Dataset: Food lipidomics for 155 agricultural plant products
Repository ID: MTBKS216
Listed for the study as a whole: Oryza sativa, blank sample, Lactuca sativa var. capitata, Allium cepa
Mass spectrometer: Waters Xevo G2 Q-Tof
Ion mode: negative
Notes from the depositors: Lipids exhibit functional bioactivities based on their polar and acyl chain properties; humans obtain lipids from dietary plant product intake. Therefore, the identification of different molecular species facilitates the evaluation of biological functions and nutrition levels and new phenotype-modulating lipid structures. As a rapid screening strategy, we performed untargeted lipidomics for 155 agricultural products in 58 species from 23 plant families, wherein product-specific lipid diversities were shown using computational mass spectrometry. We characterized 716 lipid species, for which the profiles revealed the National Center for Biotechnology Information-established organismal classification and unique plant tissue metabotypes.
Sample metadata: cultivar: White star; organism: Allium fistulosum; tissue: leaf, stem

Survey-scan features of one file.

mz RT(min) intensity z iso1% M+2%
720.6223 5.41 2.8e2 - - -
998.5767 5.41 2.3e2 - - -
1004.6998 5.41 2.0e2 - - -
977.5776 5.41 8.2e2 - - -
219.8401 5.41 5.4e2 - - -
704.5863 5.41 4.2e2 - - -
864.6159 5.41 2.6e2 - - -
137.0089 5.41 2.1e2 - - -
702.5843 5.41 5.1e2 - - -
561.4578 5.41 4.6e2 - - -
110.0449 5.41 3.0e2 - - -
671.4676 5.42 8.4e2 - - -
885.6282 5.42 3.3e2 - - -
636.6134 5.42 2.1e2 - - -
673.5821 5.42 7.9e2 - - -
804.5772 5.42 4.0e2 - - -
744.6397 5.42 3.2e2 - - -
696.4614 5.42 2.5e2 - - -
923.6276 5.42 2.4e2 - - -
666.6059 5.42 2.4e2 - - -
829.6171 5.42 2.0e2 - - -
984.6490 5.43 7.6e2 - - -
824.6569 5.43 4.5e2 - - -
713.6147 5.43 3.8e2 - - -
888.6742 5.43 3.1e2 - - -
134.0355 5.43 3.0e2 - - -
795.5785 5.43 2.8e2 - - -
826.5666 5.44 6.6e2 - - -
697.4925 5.44 4.6e2 - - -
562.4591 5.44 1.9e2 - - -
669.4491 5.45 7.2e2 - - -
733.3702 5.46 4.6e2 - - -
106.0389 5.46 3.2e2 - - -
783.5838 5.48 4.9e2 - - -
996.5983 5.50 4.2e2 - - -
670.4618 5.50 3.4e2 - - -
991.5087 5.52 6.8e2 - - -
981.5381 5.52 4.0e2 - - -
134.8951 5.52 2.1e2 - - -
998.5362 5.52 2.1e2 - - -
195.8131 5.54 5.1e2 - - -
257.8204 5.54 3.2e2 - - -
938.7049 5.57 7.1e2 - - -
691.4334 5.57 6.1e2 - - -
1007.5310 5.57 5.2e2 - - -
1008.5600 5.57 2.8e2 - - -
999.5726 5.57 2.8e2 1 97 -
1005.7179 5.58 5.5e2 - - -
989.5632 5.58 5.0e2 - - -
997.5475 5.58 2.2e2 - - -
320.7126 5.59 6.9e2 - - -
696.4731 5.59 2.7e2 - - -
675.5831 5.60 6.5e2 - - -
723.6389 5.60 4.0e2 - - -
221.8426 5.60 2.6e2 - - -
136.0506 5.60 2.0e2 - - -
854.6685 5.61 7.4e2 - - -
1219.8039 5.61 4.2e2 1 61 -
801.5922 5.61 2.6e2 - - -
1036.5407 5.61 1.9e2 - - -
886.6555 5.62 4.2e2 - - -
159.9788 5.62 2.7e2 - - -
845.6443 5.63 7.0e2 - - -
788.6399 5.63 4.7e2 - - -
926.6923 5.63 3.8e2 - - -
843.6252 5.63 6.7e2 - - -
898.6487 5.63 4.8e2 1 53 -
714.6206 5.63 4.5e2 - - -
953.5080 5.63 2.2e2 - - -
830.6662 5.64 4.9e2 - - -
802.5418 5.64 4.0e2 - - -
827.5611 5.64 2.9e2 - - -
142.8804 5.64 2.4e2 - - -
874.6321 5.65 3.5e2 - - -
895.6723 5.65 3.2e2 - - -
745.6264 5.66 4.4e2 - - -
770.6170 5.66 2.4e2 - - -
139.0090 5.66 2.0e2 - - -
219.8444 5.67 5.2e2 - - -
1019.7085 5.67 3.4e2 1 65 -
811.5931 5.67 3.4e2 - - -
954.5434 5.67 2.4e2 - - -
765.6239 5.67 5.0e2 - - -
682.6352 5.67 3.3e2 - - -
713.6026 5.67 3.3e2 - - -
199.8033 5.67 2.7e2 - - -
768.6233 5.67 2.5e2 - - -
106.0403 5.68 3.2e2 - - -
831.6724 5.68 3.2e2 - - -
588.4831 5.68 3.0e2 - - -
955.5817 5.68 2.4e2 - - -
809.5943 5.68 2.4e2 - - -
1220.8073 5.68 2.2e2 - - -
860.4572 5.68 2.0e2 - - -
844.6415 5.68 3.8e2 - - -
124.0529 5.68 3.2e2 - - -
767.6407 5.68 2.8e2 - - -
892.6057 5.68 2.0e2 - - -
197.8063 5.69 6.4e2 - - -
570.5225 5.69 3.5e2 - - -
1074.7273 5.69 3.5e2 - - -
951.5085 5.69 3.2e2 - - -
794.6285 5.69 2.9e2 - - -
1021.6792 5.69 2.9e2 - - -
899.6710 5.69 2.4e2 - - -
587.4720 5.69 6.3e2 - - -
684.6206 5.69 5.5e2 - - -
320.7122 5.69 2.3e2 - - -
629.4734 5.69 2.2e2 - - -
669.4541 5.69 6.5e2 - - -
887.6657 5.69 5.5e2 - - -
779.5892 5.70 5.9e2 - - -
875.6107 5.70 3.5e2 - - -
865.5917 5.70 2.4e2 - - -
843.6279 5.70 6.7e2 - - -
802.5703 5.70 6.4e2 - - -
485.2793 5.70 4.9e2 - - -
1081.6976 5.70 3.9e2 - - -
868.6099 5.70 3.4e2 - - -
134.0368 5.70 3.0e2 - - -
1012.5582 5.70 2.2e2 - - -
766.6404 5.71 5.1e2 - - -
826.5681 5.71 4.2e2 - - -
800.6191 5.71 2.6e2 - - -
899.5305 5.71 2.2e2 - - -
871.7109 5.71 3.1e2 - - -
982.7081 5.72 5.9e2 - - -
831.6354 5.72 5.4e2 - - -
199.8064 5.72 5.3e2 - - -
828.5763 5.72 2.7e2 - - -
485.2840 5.72 2.2e2 - - -
670.4517 5.72 5.6e2 - - -
137.0335 5.72 2.3e2 - - -
1030.6901 5.72 7.4e2 - - -
1031.7132 5.72 5.0e2 - - -
142.8837 5.72 3.0e2 - - -
886.6529 5.73 6.0e2 - - -
320.7179 5.73 3.0e2 - - -
951.5229 5.73 1.9e2 - - -
968.6758 5.73 7.9e2 1 61 -
672.4718 5.73 4.5e2 - - -
940.5361 5.73 4.4e2 - - -
219.8470 5.73 4.0e2 - - -
923.5943 5.73 2.6e2 - - -
586.2589 5.73 2.3e2 - - -
872.6373 5.74 7.3e2 - - -
910.6017 5.74 4.2e2 - - -
1032.6825 5.74 2.7e2 - - -
556.4723 5.76 2.4e2 - - -
195.8104 5.76 5.8e2 - - -
856.5996 5.76 5.0e2 - - -
887.6650 5.76 4.7e2 - - -
918.7231 5.76 3.9e2 - - -
829.5901 5.76 2.6e2 1 82 -
148.0514 5.76 2.5e2 - - -
136.0502 5.76 2.0e2 - - -
981.7273 5.77 5.3e2 - - -
697.4893 5.77 2.9e2 - - -
922.5934 5.77 7.0e2 - - -
982.6993 5.77 4.9e2 - - -
1073.7364 5.77 4.6e2 - - -
815.6272 5.77 4.4e2 - - -
199.8023 5.77 3.8e2 - - -
964.7403 5.78 2.1e2 - - -
695.4670 5.79 7.1e2 - - -
101.9319 5.79 5.3e2 - - -
1074.7573 5.79 4.4e2 - - -
912.5428 5.79 3.3e2 - - -
137.0069 5.79 2.6e2 - - -
886.6680 5.80 4.1e2 - - -
954.5299 5.80 3.8e2 - - -
697.4804 5.80 3.5e2 - - -
932.5701 5.80 1.9e2 - - -
197.8070 5.80 7.7e2 - - -
826.6238 5.80 5.9e2 - - -
485.2875 5.80 2.4e2 - - -
1219.8044 5.80 2.2e2 - - -
799.5972 5.80 2.0e2 - - -
886.6532 5.81 6.0e2 - - -
424.4205 5.81 3.9e2 - - -
880.6042 5.81 2.4e2 - - -
953.5236 5.81 2.2e2 - - -
142.8803 5.81 3.2e2 - - -
547.4710 5.81 2.3e2 - - -
754.6588 5.81 1.9e2 - - -
672.4691 5.83 2.5e2 - - -
255.8185 5.83 2.9e2 - - -
912.5806 5.83 1.9e2 - - -
688.6019 5.83 7.4e2 - - -
951.5366 5.83 4.0e2 - - -
715.6212 5.84 6.3e2 - - -
850.6159 5.84 5.8e2 - - -
721.6068 5.84 3.9e2 - - -
800.6229 5.84 3.3e2 - - -
766.6516 5.84 3.2e2 - - -
750.5946 5.84 2.3e2 - - -
828.5649 5.84 2.0e2 - - -
872.6377 5.85 6.6e2 - - -
874.6300 5.85 4.8e2 - - -
614.5564 5.85 4.4e2 1 47 -
